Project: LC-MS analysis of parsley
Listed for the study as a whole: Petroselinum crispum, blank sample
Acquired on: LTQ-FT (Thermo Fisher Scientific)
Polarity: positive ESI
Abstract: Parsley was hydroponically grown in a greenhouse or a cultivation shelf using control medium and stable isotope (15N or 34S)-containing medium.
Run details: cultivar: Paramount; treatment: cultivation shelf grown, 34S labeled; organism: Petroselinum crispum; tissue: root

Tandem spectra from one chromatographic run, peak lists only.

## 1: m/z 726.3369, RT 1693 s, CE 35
peak_mz: 277.2618,393.1445,498.4459,523.0494,524.2101,547.2922,552.4954,580.7096,595.2988,606.3081,621.5820,634.3785,665.1791
INTENSITY: 100.00,44.90,67.87,21.94,43.92,84.23,33.64,36.65,42.11,16.52,61.82,86.04,61.18

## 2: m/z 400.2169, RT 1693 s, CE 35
peak_mz: 132.9843,162.7981,175.0987,192.7891,220.1469,222.9051,240.8695,258.2846,259.0482,268.3233,294.2334,295.1031,308.3714,309.7518,311.9725,336.0029,343.0139,354.2833,364.2455,369.3402,379.1070,382.2552,383.3409
INTENSITY: 3.69,2.47,2.79,3.69,2.41,8.24,3.47,4.36,13.57,2.89,2.59,40.41,2.19,2.09,2.69,2.97,3.21,3.94,4.88,2.57,2.65,100.00,3.66

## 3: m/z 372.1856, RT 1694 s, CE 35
peak_mz: 114.9733,162.9659,192.9448,223.0469,240.0104,257.7106,258.8446,294.9345,353.6805,354.7406
INTENSITY: 6.40,2.91,6.60,18.38,2.12,2.23,24.01,100.00,3.61,53.66

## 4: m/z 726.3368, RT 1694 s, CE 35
peak_mz: 364.3045,371.3973,477.3005,478.4177,481.4048,523.3042,550.3259,564.3626,565.4241,596.9210,651.4059,653.5165,661.3625,696.5416,708.5602,716.9975
INTENSITY: 21.52,10.76,34.06,9.83,15.25,50.20,20.06,40.43,15.26,23.34,45.61,9.01,16.19,48.41,100.00,19.24

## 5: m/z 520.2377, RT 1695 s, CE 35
peak_mz: 166.0924,298.0354
INTENSITY: 100.00,6.40

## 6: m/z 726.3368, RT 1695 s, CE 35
peak_mz: 344.1936,401.3784,435.3852,463.3969,500.7056,504.8179,535.6850,549.8359,552.2932,553.1345,595.2078,604.2658,644.3490,655.0039,706.0772
INTENSITY: 12.35,14.38,21.75,26.83,56.49,10.15,37.92,47.22,19.48,13.04,21.73,33.01,8.86,8.00,100.00

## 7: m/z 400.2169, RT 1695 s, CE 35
peak_mz: 162.9985,174.8579,222.9320,237.2240,258.9752,267.9947,270.2747,277.2445,295.1121,304.0847,334.1311,336.4158,337.0293,354.2957,364.3858,379.3052,381.6557,382.3640,386.3114
INTENSITY: 3.11,4.03,10.93,2.00,20.40,3.78,2.29,3.13,41.06,2.42,5.23,2.78,2.29,10.49,2.02,3.08,11.68,100.00,2.02

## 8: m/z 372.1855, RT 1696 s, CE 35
peak_mz: 114.9892,132.9769,162.9529,192.8872,222.2097,223.0090,239.9650,257.9664,258.8769,294.9110,354.1127,354.8198
INTENSITY: 6.42,2.38,2.21,6.77,2.94,20.03,2.33,4.38,23.80,100.00,12.88,41.77

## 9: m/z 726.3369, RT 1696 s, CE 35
peak_mz: 304.3075,380.2377,409.9008,449.0206,466.1505,597.1766,664.4797,672.4750,682.6058,696.0754,707.9954
INTENSITY: 38.23,88.48,100.00,49.00,75.20,90.53,27.66,29.79,30.03,19.13,87.16

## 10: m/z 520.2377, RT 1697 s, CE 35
peak_mz: 166.0034,298.1172
INTENSITY: 100.00,5.42

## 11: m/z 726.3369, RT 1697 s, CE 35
peak_mz: 373.1611,393.2125,398.2575,455.3186,498.5885,545.1505,549.4793,575.0737,575.9302,593.9536,595.1619,604.2539,608.0977,678.3969,681.5474,709.3849
INTENSITY: 52.29,21.61,13.60,21.66,54.05,10.82,54.15,33.15,28.93,28.88,29.74,34.33,13.54,10.05,26.10,100.00

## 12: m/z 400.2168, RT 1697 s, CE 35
peak_mz: 114.9805,132.9472,175.0713,178.0490,192.9545,222.9278,237.1223,257.7167,258.8680,295.0294,302.1654,318.2936,336.1281,337.0624,354.3382,355.1691,380.0215,382.1901,383.4654
INTENSITY: 4.32,3.14,5.18,3.15,4.29,10.82,2.51,3.67,15.21,36.35,2.32,2.53,4.30,3.72,8.12,2.67,4.84,100.00,2.58

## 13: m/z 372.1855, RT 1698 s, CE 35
peak_mz: 114.9363,132.9700,163.0031,223.0511,258.2253,258.9263,293.7448,294.9630,353.6590,354.2636,354.8888
INTENSITY: 7.13,2.24,3.37,18.03,8.94,22.20,3.65,100.00,5.73,5.00,49.93

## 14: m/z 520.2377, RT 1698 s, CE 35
peak_mz: 166.0488,298.1321
INTENSITY: 100.00,5.21

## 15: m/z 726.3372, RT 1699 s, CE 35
peak_mz: 244.1824,401.4330,442.3647,464.1012,481.5231,494.2810,498.4232,504.2192,580.3115,585.5633,596.7830,633.9428,636.3922,637.1660,644.5665,671.1208,695.0108,708.4006,709.7307
INTENSITY: 15.86,17.10,10.96,31.96,8.54,33.01,54.44,21.97,13.34,75.93,30.62,33.08,9.90,36.35,55.08,51.37,24.45,100.00,19.53

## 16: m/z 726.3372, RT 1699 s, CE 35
peak_mz: 341.0097,412.3002,475.1010,480.9321,496.1668,525.2368,546.2574,574.9041,594.2410,598.0327,631.2444,657.4730,677.5112,708.3232,709.4649,717.2744
INTENSITY: 6.01,25.61,11.29,14.31,11.47,21.94,25.22,21.09,33.86,12.03,33.11,13.04,7.53,9.00,100.00,40.16

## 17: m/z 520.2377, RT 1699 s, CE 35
peak_mz: 166.0362,167.1359,295.0480,298.1429,299.2573,345.1168,388.9426,403.0768,503.1645
INTENSITY: 100.00,52.83,2.02,5.44,3.61,2.33,3.63,5.45,3.27

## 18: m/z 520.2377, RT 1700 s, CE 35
peak_mz: 166.0047,298.1790
INTENSITY: 100.00,6.63

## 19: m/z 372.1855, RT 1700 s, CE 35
peak_mz: 114.9664,132.9875,149.9762,162.9500,193.0276,222.8509,239.9968,241.0060,258.0378,258.9003,295.1316,354.1368,354.8507
INTENSITY: 8.09,3.16,2.37,3.64,6.61,29.96,2.92,2.69,5.66,30.32,100.00,14.25,53.71

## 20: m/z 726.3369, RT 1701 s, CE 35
peak_mz: 255.3165,274.0746,345.0119,388.1950,498.3740,501.3119,511.4587,522.4789,534.1909,550.2916,551.7094,564.3138,597.5936,629.5267,695.6887,707.5278,708.2440,709.3138,713.0364,714.1365
INTENSITY: 48.90,63.23,34.89,36.99,46.48,14.75,13.09,15.91,28.69,13.10,18.88,26.22,31.03,11.91,22.64,21.45,62.30,45.29,100.00,52.59

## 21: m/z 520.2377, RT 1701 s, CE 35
peak_mz: 166.1065,167.1097,298.0833,299.2049,359.3041,388.6769,403.2850,502.3947,503.2391
INTENSITY: 100.00,36.69,4.13,5.33,2.31,2.15,3.46,2.73,3.91

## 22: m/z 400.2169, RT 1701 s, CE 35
peak_mz: 162.8368,175.1836,192.9906,216.1660,223.0573,237.1631,258.7733,295.0125,310.6851,354.2383,359.2531,364.2353,365.0424,381.1372,382.3161,391.4585
INTENSITY: 2.72,2.81,3.73,2.63,5.47,3.39,7.64,25.10,2.58,6.23,2.54,2.49,3.10,7.90,100.00,4.75

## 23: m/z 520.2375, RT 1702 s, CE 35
peak_mz: 166.1279,298.0944
INTENSITY: 100.00,6.61

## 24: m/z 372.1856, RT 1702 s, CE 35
peak_mz: 114.9486,150.0895,162.9019,193.0597,222.8507,241.0390,258.0381,258.8851,294.9251,353.6914,354.7500
INTENSITY: 4.39,2.44,2.52,4.32,21.01,2.32,3.89,25.17,100.00,7.50,52.20

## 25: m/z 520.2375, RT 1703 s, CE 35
peak_mz: 166.0166,166.9798,298.0767,299.2007,403.1439,502.7209,511.5233
INTENSITY: 100.00,47.56,4.47,5.78,4.25,2.73,2.91

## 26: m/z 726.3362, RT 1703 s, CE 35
peak_mz: 255.0862,310.0984,354.3556,468.4868,498.5057,539.7503,542.0202,560.2148,563.5208,571.2989,578.9625,593.8008,619.9327,620.6443,635.3911,651.4880,675.6600,678.8102,683.3647,708.5238,709.3289,712.1956
INTENSITY: 6.30,19.04,12.93,10.88,37.26,35.67,10.30,14.93,10.92,32.62,16.30,11.53,38.45,32.98,16.31,8.85,15.99,66.55,82.81,79.25,6.82,100.00

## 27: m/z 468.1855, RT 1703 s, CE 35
peak_mz: 165.9997,450.3202
INTENSITY: 100.00,3.48

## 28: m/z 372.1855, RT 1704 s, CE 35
peak_mz: 115.0145,132.9018,150.0578,166.2042,192.8321,223.0408,240.9893,258.7486,276.7183,295.1042,353.3756,354.1291,354.9220
INTENSITY: 6.60,3.55,2.20,3.24,10.78,25.07,3.04,31.45,2.56,100.00,2.99,10.81,62.30

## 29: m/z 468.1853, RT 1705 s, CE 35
peak_mz: 166.0661,450.3464
INTENSITY: 100.00,2.22

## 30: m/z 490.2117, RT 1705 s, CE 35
peak_mz: 145.0407,162.9980,166.1291,181.0293,292.1930,293.0585,296.1769,296.8910,310.3157,311.0298,314.1814,320.9372,325.2710,335.9231,339.0344,343.1406,361.0741,372.1607,419.3143,428.4034,454.4322,470.6539,472.0192,472.9405,481.2880
INTENSITY: 2.16,5.44,3.98,2.78,2.52,11.03,3.69,7.01,10.10,2.80,3.12,28.76,2.05,4.87,34.67,18.44,4.85,4.19,2.37,2.16,5.83,2.26,23.85,100.00,2.65

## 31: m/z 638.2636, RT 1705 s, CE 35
peak_mz: 229.1521,257.9659,275.0522,293.2774,296.2213,296.9153,301.9821,303.0412,312.3825,320.2738,320.9933,339.0287,411.2137,445.3237,455.4156,461.1733,462.2405,463.8669,472.3119,472.9857,476.3564,477.1817,500.8078,504.1368,506.1024,508.4700,519.3087,520.2583,540.2300,555.5078,573.4498,610.9835,619.4504,620.4987,625.9775,629.2222
INTENSITY: 5.49,8.83,7.49,8.40,14.40,7.03,4.23,7.65,7.89,15.32,100.00,86.13,5.97,7.08,14.49,3.95,17.81,4.48,14.64,44.14,12.44,7.63,6.41,10.71,6.76,6.66,6.13,8.56,4.96,5.89,8.60,11.40,10.60,16.24,13.18,11.95

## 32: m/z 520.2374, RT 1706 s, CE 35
peak_mz: 166.1137,298.2308,502.2993
INTENSITY: 100.00,5.93,3.23

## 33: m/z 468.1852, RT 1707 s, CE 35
peak_mz: 166.0217
INTENSITY: 100.00

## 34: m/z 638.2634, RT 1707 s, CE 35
peak_mz: 230.0813,243.2241,293.1577,296.7762,320.8501,338.3758,339.0531,341.8535,347.0936,391.3142,411.1827,421.2358,434.0027,441.2064,453.1715,461.9304,473.2426,475.1586,492.9283,499.2705,504.2978,508.1893,515.0010,519.9668,534.7815,552.6902,554.2661,561.9445,563.2220,570.9536,583.9990,594.6889,601.5404,617.8337,619.4307,620.3362
INTENSITY: 5.69,3.83,45.36,13.18,100.00,19.74,47.39,9.77,3.90,5.29,11.90,4.24,10.72,6.10,6.10,9.48,4.68,8.50,3.96,11.65,9.89,10.78,4.63,7.00,7.25,10.42,6.93,12.03,12.61,7.04,9.25,5.83,5.82,14.87,4.90,23.16

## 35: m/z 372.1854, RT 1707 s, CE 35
peak_mz: 114.9536,133.0668,150.1543,162.9715,166.1160,192.9879,210.0734,222.9572,241.0848,258.2778,258.9532,292.2137,295.1324,337.1394,339.9550,353.2408,354.1335,354.9221,363.1141
INTENSITY: 9.80,4.00,2.15,5.87,9.38,7.55,3.05,25.39,2.72,7.09,27.27,2.52,100.00,4.56,2.60,5.54,31.49,84.91,6.48

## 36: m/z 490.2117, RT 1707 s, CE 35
peak_mz: 163.0568,166.0695,293.2267,296.2066,296.9128,310.0261,310.9213,320.8367,325.2134,327.3176,339.1912,343.2213,361.1631,366.4525,372.1366,454.8662,471.9225,472.7476
INTENSITY: 5.67,5.87,10.21,4.02,7.62,2.14,6.56,30.64,2.46,2.60,32.62,22.07,4.70,2.31,3.29,4.71,6.75,100.00

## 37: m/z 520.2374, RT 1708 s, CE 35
peak_mz: 166.1060,298.1589,502.3043
INTENSITY: 100.00,5.48,3.81

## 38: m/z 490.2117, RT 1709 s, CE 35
peak_mz: 162.9735,166.0542,180.9627,293.1339,296.2849,296.8958,310.0743,310.9596,320.9907,338.3870,338.9904,343.2102,360.9004,415.1450,442.9904,445.3686,471.3597,472.3685,473.0294
INTENSITY: 3.79,2.49,2.02,11.52,6.12,14.18,6.13,6.46,20.12,4.20,36.04,18.24,8.15,9.55,2.48,3.35,2.24,39.28,100.00

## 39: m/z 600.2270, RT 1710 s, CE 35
peak_mz: 230.0193,231.1815,241.2251,291.1800,298.2862,309.1511,359.3522,360.3066,379.3805,394.3215,402.4618,403.1064,410.3909,411.4048,420.1404,423.3546,435.2742,437.9739,452.3518,459.8753,462.0438,468.3328,472.0273,481.2401,482.2796,491.4648,501.2664,518.4465,538.4612,539.2020,544.2717,556.0994,581.4906,582.3918,583.5928,588.8012
INTENSITY: 25.76,23.71,21.72,41.65,43.55,33.52,29.57,23.10,23.62,52.29,50.00,99.90,18.74,34.03,33.42,23.84,100.00,63.62,24.48,37.94,27.27,51.42,37.28,34.38,26.61,18.63,18.69,21.56,22.86,21.52,48.00,49.56,26.46,84.86,19.34,35.72

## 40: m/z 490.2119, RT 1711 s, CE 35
peak_mz: 145.1026,163.0099,166.2082,181.0586,293.0295,310.1024,310.8676,320.8224,324.7913,328.2418,338.4087,339.0576,343.2457,354.0637,356.9289,360.8493,415.2692,454.0951,471.7895,472.8520
INTENSITY: 4.16,2.44,2.32,3.14,9.77,2.06,5.93,32.03,3.51,2.08,3.04,27.76,12.40,2.96,2.15,4.03,3.02,2.46,7.60,100.00
